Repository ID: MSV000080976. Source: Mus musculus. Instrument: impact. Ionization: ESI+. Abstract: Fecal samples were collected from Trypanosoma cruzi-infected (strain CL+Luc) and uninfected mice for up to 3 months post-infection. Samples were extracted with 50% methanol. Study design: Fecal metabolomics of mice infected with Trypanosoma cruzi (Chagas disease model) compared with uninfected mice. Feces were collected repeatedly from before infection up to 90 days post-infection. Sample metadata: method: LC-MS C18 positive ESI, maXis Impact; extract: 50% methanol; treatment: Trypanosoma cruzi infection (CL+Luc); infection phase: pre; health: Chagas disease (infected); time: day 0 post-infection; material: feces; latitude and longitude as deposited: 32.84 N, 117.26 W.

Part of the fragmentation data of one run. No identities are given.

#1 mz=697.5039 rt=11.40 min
87.049|36%
115.080|36%
117.095|71%
157.125|38%
175.136|74%
233.178|46%
313.202|36%
331.212|31%
380.248|49%
389.254|72%
409.269|73%
438.291|85%
447.295|100%
467.311|85%
496.333|80%
496.835|32%
505.334|79%
525.351|38%
563.378|65%
583.393|32%
621.423|51%
679.460|68%

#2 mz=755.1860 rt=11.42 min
117.095|5%
175.136|3%
395.254|4%
409.270|5%
419.263|3%
424.275|4%
438.290|5%
447.296|5%
453.297|6%
467.311|5%
477.305|3%
482.316|5%
496.334|3%
511.338|5%
540.360|3%
679.461|4%
706.156|5%
706.489|6%
706.820|3%
709.469|4%
737.503|4%
755.186|100%

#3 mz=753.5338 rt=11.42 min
117.096|89%
175.138|77%
389.256|49%
409.270|59%
419.264|53%
424.276|72%
438.292|66%
447.293|68%
453.294|55%
467.312|61%
477.305|48%
482.316|52%
496.333|60%
505.339|50%
621.419|57%
651.431|57%
679.461|61%
706.149|72%
706.488|100%
706.821|55%
737.504|61%
750.510|72%

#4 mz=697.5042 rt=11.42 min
117.095|100%
175.136|86%
186.128|41%
233.179|60%
313.202|38%
351.230|36%
380.248|61%
389.252|94%
409.269|74%
409.771|40%
438.292|74%
447.295|98%
467.310|82%
467.816|38%
496.333|68%
496.835|36%
505.334|84%
525.352|66%
563.377|89%
621.419|76%
679.460|72%
695.475|52%

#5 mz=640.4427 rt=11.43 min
117.096|100%
157.125|54%
175.138|54%
255.159|52%
389.247|82%
395.256|53%
402.264|63%
407.233|69%
438.290|78%
447.293|75%
460.298|61%
467.316|52%
475.309|51%
489.330|67%
496.831|55%
505.341|64%
511.336|79%
526.350|56%
554.375|56%
592.383|69%
621.427|65%
637.417|56%

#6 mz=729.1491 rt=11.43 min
706.153|87%
706.486|85%
706.821|60%
707.156|29%
707.488|15%
707.823|4%
725.499|60%
725.833|100%
726.167|65%
726.500|36%
726.837|15%
727.170|4%
727.478|6%

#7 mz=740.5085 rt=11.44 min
115.080|4%
117.094|7%
175.137|4%
380.249|4%
402.260|4%
409.271|5%
431.284|6%
433.278|5%
438.288|6%
447.294|6%
460.302|6%
467.311|5%
489.324|4%
491.322|4%
525.355|4%
621.422|4%
679.458|5%
720.830|12%
721.160|14%
721.500|10%
737.498|7%
740.509|100%

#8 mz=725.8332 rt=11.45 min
117.095|6%
380.248|8%
389.255|8%
409.269|10%
438.292|10%
447.294|7%
467.311|12%
496.331|8%
505.332|6%
525.354|7%
563.378|6%
679.459|9%
706.153|73%
706.487|76%
706.821|47%
707.154|19%
707.492|8%
722.166|17%
722.226|8%
722.493|12%
722.735|6%
725.833|100%

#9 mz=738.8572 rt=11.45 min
117.094|19%
175.137|16%
409.269|15%
431.283|19%
438.291|16%
447.295|22%
460.302|17%
489.324|18%
496.332|18%
505.336|22%
518.344|19%
525.353|15%
547.366|17%
563.378|15%
679.462|18%
720.827|34%
721.163|23%
721.496|17%
735.503|81%
735.836|100%
736.174|66%
736.498|39%

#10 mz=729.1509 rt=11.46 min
706.153|62%
706.486|67%
706.821|48%
707.154|24%
707.486|11%
725.500|71%
725.834|100%
726.167|79%
726.503|41%
726.838|15%
727.172|6%
727.480|6%

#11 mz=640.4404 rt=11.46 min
87.049|35%
117.094|52%
380.248|47%
389.238|39%
409.271|36%
431.278|32%
439.283|39%
447.284|53%
466.318|35%
467.307|40%
482.317|43%
483.313|38%
496.326|100%
496.834|33%
505.322|52%
518.345|39%
525.354|79%
525.847|31%
554.378|33%
554.886|34%
563.373|52%
637.921|45%

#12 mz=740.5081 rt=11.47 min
117.095|5%
175.136|4%
402.262|5%
409.270|5%
431.283|6%
438.289|6%
447.295|4%
460.304|6%
467.311|5%
489.324|6%
496.333|6%
505.336|4%
518.346|5%
621.419|5%
665.445|4%
679.461|4%
720.829|6%
721.163|6%
721.496|5%
723.488|5%
737.499|6%
740.509|100%

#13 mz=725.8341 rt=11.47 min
175.137|5%
380.248|6%
409.269|8%
438.289|9%
447.295|9%
467.312|8%
467.812|5%
496.331|7%
496.834|5%
505.334|6%
525.354|7%
563.376|6%
621.417|7%
679.457|7%
706.150|41%
706.486|48%
706.820|24%
707.154|10%
707.487|5%
722.164|7%
722.489|7%
725.832|100%

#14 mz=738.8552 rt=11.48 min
117.095|44%
175.138|40%
380.251|34%
389.252|31%
409.271|32%
431.280|42%
433.276|40%
438.291|36%
447.294|37%
460.303|46%
467.312|46%
489.323|42%
491.319|39%
496.330|36%
518.343|31%
607.405|31%
665.445|39%
679.459|36%
735.503|81%
735.837|100%
736.172|61%
736.499|57%

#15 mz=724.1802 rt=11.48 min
117.095|5%
380.249|5%
409.269|4%
438.291|7%
447.293|7%
467.311|7%
496.331|7%
505.335|5%
525.352|4%
563.375|5%
621.419|6%
679.461|6%
706.152|20%
706.485|22%
706.822|9%
720.826|70%
721.161|100%
721.495|67%
721.830|36%
722.164|12%
722.227|5%
722.490|9%

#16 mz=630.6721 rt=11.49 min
158.970|9%
226.956|9%
380.248|5%
402.261|4%
409.271|6%
425.266|3%
431.279|5%
438.286|3%
461.297|3%
467.314|4%
467.813|3%
483.306|4%
489.321|5%
496.329|4%
512.333|5%
519.337|3%
525.353|5%
525.863|3%
541.344|4%
547.366|3%
628.758|3%
630.672|100%

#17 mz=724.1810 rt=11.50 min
380.248|8%
389.251|9%
409.269|9%
438.288|9%
447.291|9%
467.311|9%
496.331|9%
505.336|7%
525.351|7%
563.376|8%
621.415|8%
679.458|9%
706.151|24%
706.485|24%
706.820|12%
720.826|72%
721.161|100%
721.496|69%
721.830|29%
722.163|15%
722.226|6%
722.487|9%

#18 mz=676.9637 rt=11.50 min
117.095|45%
177.115|32%
233.177|38%
388.251|32%
417.262|33%
432.278|35%
438.284|34%
439.277|35%
454.286|44%
461.296|39%
468.299|38%
504.327|41%
505.331|37%
555.363|37%
621.407|41%
656.440|45%
674.449|90%
674.699|100%
674.946|84%
675.209|44%
675.446|51%
676.956|63%

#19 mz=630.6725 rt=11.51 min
117.095|6%
158.970|3%
226.957|7%
380.248|2%
409.270|4%
438.288|7%
439.292|3%
447.298|3%
460.298|4%
467.308|3%
483.311|3%
483.807|3%
490.316|3%
496.333|3%
496.832|3%
511.343|3%
525.351|4%
554.375|3%
605.403|3%
621.418|4%
628.419|4%
630.671|100%

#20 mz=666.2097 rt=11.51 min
117.095|25%
175.135|23%
226.955|25%
409.270|19%
417.265|18%
447.293|22%
467.309|16%
475.303|17%
490.316|17%
497.322|17%
504.330|19%
525.346|17%
554.376|22%
562.370|16%
563.371|16%
591.387|18%
663.440|74%
663.692|91%
663.944|76%
664.193|39%
664.443|19%
666.206|100%

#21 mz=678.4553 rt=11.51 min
89.064|6%
117.095|6%
133.087|7%
177.117|6%
403.247|6%
438.293|8%
446.288|8%
461.295|6%
475.309|8%
482.311|7%
489.326|6%
496.339|8%
504.329|6%
526.346|6%
555.362|7%
577.372|7%
584.382|6%
599.393|7%
674.948|9%
675.451|8%
675.953|6%
678.453|100%

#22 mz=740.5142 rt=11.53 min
117.096|5%
175.137|3%
380.250|4%
389.255|3%
402.263|4%
409.272|5%
431.285|5%
433.281|4%
438.293|5%
447.296|4%
460.307|5%
467.314|4%
489.327|5%
496.335|4%
505.339|3%
518.348|4%
525.359|3%
665.450|3%
679.467|4%
723.492|4%
737.506|5%
740.514|100%

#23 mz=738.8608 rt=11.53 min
117.096|94%
175.138|91%
389.254|62%
402.263|59%
409.273|64%
431.283|82%
433.281|64%
438.294|81%
447.298|84%
460.306|100%
467.312|84%
489.325|63%
496.335|63%
505.338|68%
518.348|71%
563.381|54%
621.424|61%
665.447|58%
679.464|69%
723.492|72%
736.748|67%
736.995|55%

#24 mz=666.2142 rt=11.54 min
87.050|16%
115.081|16%
117.097|25%
226.956|27%
432.273|15%
438.292|26%
446.284|17%
461.297|15%
467.316|20%
496.336|20%
525.854|16%
541.357|16%
554.378|23%
563.372|15%
583.398|22%
584.394|18%
663.448|58%
663.702|45%
663.948|40%
664.205|37%
664.452|22%
666.218|100%

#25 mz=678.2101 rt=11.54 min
133.094|4%
144.083|4%
175.137|4%
313.203|4%
402.262|4%
431.285|4%
447.292|4%
468.305|4%
475.313|4%
489.325|4%
496.337|4%
526.353|4%
540.362|4%
555.368|4%
562.381|4%
569.378|4%
570.377|4%
620.421|4%
621.418|5%
674.952|5%
675.451|4%
678.209|100%

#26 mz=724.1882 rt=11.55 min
117.097|31%
175.139|27%
380.254|26%
389.258|35%
409.275|40%
438.296|51%
438.799|24%
447.301|48%
467.318|51%
467.821|27%
496.338|39%
505.343|46%
525.360|38%
563.386|35%
621.428|37%
679.469|49%
706.161|40%
706.497|37%
720.838|75%
721.171|100%
721.506|63%
721.841|34%

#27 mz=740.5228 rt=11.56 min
117.097|3%
175.139|3%
373.246|3%
402.267|4%
409.276|4%
431.287|5%
433.285|3%
438.296|5%
447.302|4%
460.310|5%
460.813|3%
467.319|4%
489.331|5%
496.338|4%
505.342|3%
518.352|4%
563.385|3%
621.427|3%
665.455|3%
679.468|4%
737.513|5%
740.520|100%

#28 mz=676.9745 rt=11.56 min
117.097|100%
157.127|57%
186.129|49%
431.286|58%
439.290|54%
447.295|50%
461.312|50%
467.318|72%
475.318|51%
476.304|53%
496.338|77%
505.335|73%
511.342|50%
549.370|53%
554.375|62%
555.364|51%
674.206|57%
674.456|77%
674.710|57%
674.962|69%
675.460|69%
676.970|84%

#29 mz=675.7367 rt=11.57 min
87.050|58%
117.096|72%
133.092|47%
175.140|63%
177.120|48%
313.205|40%
380.254|50%
431.287|43%
433.282|41%
438.298|43%
447.299|64%
453.304|44%
467.317|63%
496.334|53%
533.359|42%
555.376|46%
655.945|76%
656.200|100%
656.451|88%
656.706|50%
656.949|57%
669.417|44%

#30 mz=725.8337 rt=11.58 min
117.095|4%
380.249|5%
389.253|6%
409.269|6%
409.773|4%
438.291|8%
438.793|4%
447.295|7%
467.310|9%
467.812|4%
496.333|7%
496.834|4%
505.336|6%
525.353|6%
525.855|4%
554.374|4%
563.377|5%
621.419|6%
679.462|6%
706.151|4%
706.488|4%
725.834|100%

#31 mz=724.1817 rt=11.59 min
117.095|68%
175.136|60%
380.250|60%
389.253|70%
409.270|81%
438.291|93%
438.792|47%
447.295|96%
467.311|100%
467.812|41%
496.333|95%
496.834|42%
505.336|82%
525.354|66%
525.854|37%
554.374|44%
563.378|77%
621.421|70%
679.460|84%
720.826|46%
721.161|63%
721.494|43%

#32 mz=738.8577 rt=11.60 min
117.095|89%
175.138|62%
373.242|64%
389.253|76%
409.269|72%
431.282|95%
433.280|81%
438.290|100%
447.294|73%
460.305|88%
467.312|80%
489.322|76%
496.331|60%
505.339|60%
518.345|81%
563.376|63%
621.419|64%
665.444|63%
679.463|76%
723.488|61%
736.744|64%
736.991|75%

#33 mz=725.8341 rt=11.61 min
117.095|4%
175.136|4%
380.250|5%
389.254|5%
409.270|7%
409.772|3%
438.291|8%
438.792|4%
447.295|7%
467.313|8%
467.814|4%
496.333|7%
496.835|4%
505.337|6%
525.354|5%
525.855|3%
554.375|4%
563.379|5%
583.397|3%
621.419|6%
679.462|6%
725.835|100%

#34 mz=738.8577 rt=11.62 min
117.095|89%
175.137|97%
389.254|78%
402.262|78%
409.270|100%
431.282|98%
433.279|73%
438.289|95%
447.294|96%
460.307|84%
467.313|96%
489.323|88%
491.323|73%
496.332|79%
505.337|76%
547.368|79%
621.420|70%
679.462|89%
723.484|75%
736.492|71%
736.744|77%
736.997|78%

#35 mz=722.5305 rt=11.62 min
117.095|51%
175.137|45%
186.128|38%
380.249|64%
389.255|63%
409.270|78%
438.291|95%
438.793|46%
447.295|89%
467.312|100%
467.815|50%
496.332|94%
496.835|44%
505.337|69%
525.353|71%
525.855|39%
554.374|48%
563.379|59%
583.396|36%
621.420|73%
679.463|74%
720.828|29%

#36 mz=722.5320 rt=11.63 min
117.095|53%
175.137|41%
351.228|33%
380.249|59%
389.254|61%
409.270|83%
409.772|34%
438.292|95%
438.793|43%
447.295|84%
467.313|100%
467.813|46%
496.332|85%
496.836|46%
505.336|62%
525.354|63%
525.856|33%
554.374|39%
563.379|59%
583.395|36%
621.421|67%
679.462|73%

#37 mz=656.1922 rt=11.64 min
117.095|4%
389.251|4%
409.271|4%
410.261|3%
424.270|4%
431.282|3%
438.288|4%
439.283|4%
468.302|4%
482.320|4%
490.312|3%
504.330|4%
505.333|4%
511.339|3%
525.348|4%
554.378|4%
562.371|3%
563.372|4%
598.401|3%
652.683|3%
652.931|4%
656.193|100%

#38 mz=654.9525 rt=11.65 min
117.095|72%
175.134|54%
409.270|66%
417.269|72%
431.279|59%
433.278|48%
446.283|47%
461.296|54%
467.309|82%
489.320|61%
496.333|49%
497.317|46%
505.334|61%
511.339|52%
518.345|49%
525.352|56%
526.343|57%
583.395|61%
639.392|59%
651.438|73%
652.440|100%
652.682|84%

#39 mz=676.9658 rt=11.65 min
177.117|57%
233.175|44%
346.202|54%
389.254|57%
409.267|57%
431.285|43%
433.266|45%
438.292|41%
447.300|78%
491.311|48%
496.327|65%
496.834|50%
505.324|52%
525.353|100%
540.357|46%
547.365|59%
554.380|60%
583.393|45%
621.413|48%
656.444|81%
656.689|74%
675.452|95%

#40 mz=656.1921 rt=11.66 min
99.084|3%
117.095|3%
175.137|3%
388.247|4%
389.248|3%
424.277|4%
431.285|4%
438.287|4%
447.292|3%
453.297|3%
467.311|4%
475.320|3%
482.316|4%
496.330|3%
504.328|4%
525.358|4%
534.342|3%
540.359|3%
554.371|3%
652.691|3%
653.432|3%
656.194|100%

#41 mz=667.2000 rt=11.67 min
99.085|5%
175.136|6%
226.955|6%
380.252|4%
389.252|4%
409.270|5%
417.265|4%
431.282|5%
438.294|5%
438.796|4%
447.292|5%
467.315|6%
496.329|8%
496.835|5%
505.331|4%
525.351|7%
554.371|8%
583.398|6%
612.417|4%
621.417|4%
641.441|5%
667.199|100%

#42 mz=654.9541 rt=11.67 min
117.096|92%
389.248|65%
419.262|66%
424.275|98%
431.277|74%
432.275|86%
433.274|69%
438.286|70%
447.284|72%
461.299|87%
467.314|81%
482.318|93%
489.324|69%
496.334|75%
496.837|71%
526.348|82%
584.389|78%
598.400|66%
651.443|98%
652.434|80%
652.682|67%
652.938|100%

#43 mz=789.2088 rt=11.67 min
117.096|3%
157.127|4%
186.129|3%
233.180|3%
388.247|4%
409.272|4%
417.269|4%
446.289|5%
447.292|4%
453.297|3%
467.314|4%
475.307|4%
496.332|3%
504.327|4%
505.338|4%
525.354|3%
533.353|3%
621.417|3%
679.462|3%
725.503|3%
737.505|4%
789.210|100%

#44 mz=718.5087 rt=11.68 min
117.096|79%
157.126|33%
175.138|61%
186.129|42%
233.180|39%
380.251|49%
389.255|72%
409.270|78%
409.772|29%
438.292|84%
447.295|100%
467.312|80%
496.334|82%
505.337|84%
525.354|67%
554.375|45%
563.379|74%
583.395|30%
621.421|74%
679.463|60%
714.981|45%
715.230|33%

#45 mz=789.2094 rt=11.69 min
99.085|3%
117.096|6%
157.127|4%
175.137|4%
388.248|3%
389.254|3%
409.270|4%
417.267|4%
438.290|4%
446.289|4%
447.296|4%
467.313|4%
475.308|4%
496.333|4%
504.330|5%
505.332|4%
533.350|5%
562.372|4%
621.418|4%
679.461|4%
737.502|4%
789.208|100%

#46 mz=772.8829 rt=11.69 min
99.085|34%
117.096|40%
157.127|29%
175.137|29%
233.179|33%
395.255|30%
409.271|37%
419.264|30%
424.276|28%
447.295|35%
453.294|30%
467.312|33%
496.336|27%
511.338|32%
540.356|27%
725.498|84%
725.834|100%
726.174|60%
737.503|30%
767.516|28%
769.532|51%
769.861|49%

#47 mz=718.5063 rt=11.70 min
117.095|87%
157.125|40%
175.137|60%
186.129|40%
233.179|41%
380.249|59%
389.253|70%
409.272|87%
438.291|98%
447.295|96%
467.313|91%
496.334|74%
496.836|33%
505.336|100%
525.355|61%
554.374|47%
563.378|94%
583.397|33%
621.421|74%
679.461|77%
714.982|49%
715.228|35%

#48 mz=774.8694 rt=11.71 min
117.095|5%
175.136|5%
395.256|5%
409.268|5%
424.273|5%
438.289|6%
447.294|5%
453.295|5%
467.311|5%
482.315|6%
496.333|4%
505.337|4%
511.341|6%
540.360|4%
569.380|5%
679.462|4%
709.468|4%
725.502|8%
725.834|12%
726.171|9%
737.503|5%
774.868|100%

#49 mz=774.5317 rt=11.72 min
117.095|6%
157.127|3%
175.137|4%
395.256|3%
409.267|4%
424.274|4%
438.290|4%
447.294|3%
453.295|5%
467.310|3%
482.319|5%
496.334|3%
505.337|4%
511.336|4%
569.379|3%
679.463|3%
725.501|6%
725.832|9%
726.166|4%
737.505|4%
767.513|3%
774.532|100%

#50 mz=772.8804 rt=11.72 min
117.096|46%
175.137|53%
233.179|33%
395.254|33%
424.277|41%
438.291|37%
447.293|38%
453.298|51%
467.311|35%
482.318|45%
496.331|37%
505.337|37%
511.336|52%
525.349|33%
540.363|34%
569.377|38%
621.418|39%
679.460|41%
725.498|92%
725.836|100%
726.165|54%
737.500|51%

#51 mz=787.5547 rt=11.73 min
99.084|38%
115.081|49%
117.095|100%
157.126|47%
175.137|48%
233.177|35%
388.247|44%
389.253|48%
438.291|53%
446.288|46%
447.293|49%
467.312|50%
475.309|46%
504.328|44%
505.336|53%
525.356|37%
533.350|62%
563.376|42%
621.419|39%
637.423|35%
737.499|43%
740.514|48%

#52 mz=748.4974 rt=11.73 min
725.500|81%
725.834|87%
726.168|65%
726.505|32%
726.838|14%
727.169|4%
744.506|5%
744.845|64%
745.182|100%
745.514|68%
745.849|34%
746.184|14%
746.514|5%

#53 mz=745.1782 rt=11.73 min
117.095|6%
380.250|5%
409.270|9%
438.290|8%
447.295|8%
467.311|11%
496.333|7%
505.337|5%
525.355|8%
621.419|6%
679.466|6%
725.500|93%
725.834|100%
726.167|57%
726.504|27%
726.836|12%
727.167|5%
737.509|8%
741.180|9%
741.511|27%
741.846|13%
745.180|95%

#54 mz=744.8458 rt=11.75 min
117.096|7%
380.248|6%
409.268|10%
438.291|9%
447.296|7%
467.313|11%
496.330|9%
496.834|6%
505.337|7%
621.418|7%
679.456|6%
725.500|67%
725.833|83%
726.169|47%
726.504|23%
726.838|8%
737.509|8%
740.843|15%
741.179|51%
741.513|28%
741.850|11%
744.846|100%

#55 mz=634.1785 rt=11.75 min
158.967|11%
226.954|24%
389.250|4%
402.255|3%
410.258|5%
431.283|3%
467.310|3%
475.315|4%
496.330|3%
505.334|4%
519.345|3%
525.351|5%
526.347|3%
548.362|3%
569.381|4%
577.382|3%
630.673|4%
630.924|5%
631.183|4%
631.404|16%
632.416|9%
634.179|100%

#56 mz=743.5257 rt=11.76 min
725.500|21%
725.834|21%
726.169|13%
726.504|4%
740.174|62%
740.508|100%
740.844|65%
741.177|32%
741.513|14%
741.847|5%

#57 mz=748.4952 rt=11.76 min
725.499|52%
725.833|55%
726.169|38%
726.503|21%
726.837|6%
744.845|63%
745.181|100%
745.515|66%
745.850|33%
746.184|16%
746.520|5%

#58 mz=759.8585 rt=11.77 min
117.096|6%
175.138|4%
380.251|5%
402.262|4%
409.269|5%
431.285|5%
433.279|4%
438.289|5%
447.296|5%
460.304|6%
467.310|5%
489.324|5%
491.322|3%
496.333|5%
518.347|4%
525.355|4%
679.465|4%
737.506|4%
740.174|5%
740.513|7%
740.843|5%
759.858|100%

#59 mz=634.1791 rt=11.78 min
90.982|2%
133.091|3%
158.969|8%
226.955|17%
377.217|3%
380.245|3%
389.250|2%
395.255|3%
416.274|2%
431.278|3%
431.788|2%
438.290|2%
439.779|2%
453.298|2%
460.305|2%
475.308|2%
525.351|2%
577.376|3%
630.687|3%
631.402|8%
632.408|3%
634.179|100%

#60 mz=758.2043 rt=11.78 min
117.095|52%
175.136|33%
380.247|33%
402.262|35%
409.270|33%
431.283|35%
438.291|39%
447.296|33%
460.306|37%
489.325|42%
496.333|36%
505.335|43%
518.342|35%
554.373|30%
563.379|30%
737.505|38%
740.176|31%
740.508|49%
754.850|72%
755.185|100%
755.520|63%
755.851|31%
